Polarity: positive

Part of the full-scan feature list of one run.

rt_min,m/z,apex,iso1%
18.22,64.0,2.2e2,-
18.22,142.0,2.0e2,-
18.27,124.1,2.0e2,-
18.31,142.0,2.0e2,-
18.38,124.1,2.1e2,-
18.39,368.3,2.1e2,-
18.39,162.1,2.0e2,-
18.41,361.2,2.1e2,-
18.47,162.1,1.8e2,-
18.58,361.2,2.1e2,-
18.58,83.1,1.9e2,-
18.62,361.2,2.1e2,-
18.64,83.1,2.1e2,-
18.64,162.1,1.9e2,-
18.69,162.1,2.2e2,-
18.73,83.1,2.1e2,-
18.74,364.3,2.1e2,-
18.76,83.1,2.2e2,-
18.78,361.2,2.2e2,-
18.81,83.1,1.9e2,-
18.86,83.1,2.1e2,-
18.88,162.1,1.6e2,-
18.95,145.0,2.2e2,-
19.02,457.3,2.2e2,-
19.03,83.1,1.7e2,-
19.06,83.1,2.2e2,-
19.11,162.1,2.1e2,-
19.14,83.1,2.0e2,-
19.15,162.1,2.0e2,-
19.19,647.5,2.2e2,-
19.19,83.1,1.9e2,-
19.22,83.1,2.1e2,-
19.25,83.1,1.6e2,-
19.30,145.0,2.1e2,-
19.31,162.1,1.9e2,-
19.40,162.1,2.2e2,-
19.43,110.0,2.0e2,-
19.58,145.0,2.2e2,-
19.62,142.0,1.9e2,-
19.63,407.3,2.2e2,-
19.67,339.3,2.2e2,-
19.85,142.0,2.2e2,-
19.96,145.0,2.0e2,-
19.97,162.1,2.2e2,-
19.99,142.0,1.8e2,-
20.06,142.0,2.1e2,-
20.07,145.0,2.2e2,-
20.09,162.1,2.1e2,-
20.12,110.0,2.2e2,-
20.14,142.0,1.9e2,-
20.17,351.3,2.1e2,-
20.22,162.1,2.2e2,-
20.34,110.0,2.0e2,-
20.37,145.0,2.0e2,-
20.49,112.0,2.2e2,-
20.63,112.0,2.0e2,-
20.72,150.1,1.9e2,-
20.78,187.0,2.1e2,-
20.78,108.1,1.9e2,-
20.80,162.1,2.2e2,-
20.82,150.1,2.2e2,-
20.86,453.3,2.2e2,-
20.87,187.0,1.9e2,-
20.90,187.0,1.9e2,-
20.97,150.1,2.1e2,-
20.98,567.6,2.2e2,-
21.02,187.0,1.8e2,-
21.07,150.1,1.8e2,-
21.08,108.1,1.8e2,-
21.09,187.0,1.9e2,-
21.13,108.1,1.9e2,-
21.13,589.6,2.2e2,-
21.14,108.1,2.2e2,-
21.15,150.1,2.2e2,-
21.19,140.0,1.8e2,-
21.19,187.0,2.2e2,-
21.21,108.1,1.9e2,-
21.36,111.0,2.2e2,-
21.46,111.0,2.2e2,-
21.48,164.1,1.7e2,-
21.67,162.1,1.9e2,-
21.70,338.3,2.2e2,-
21.70,162.1,2.2e2,-
21.76,162.1,2.2e2,-
21.92,212.1,2.0e2,-
21.96,162.1,2.2e2,-
21.99,212.1,2.2e2,-
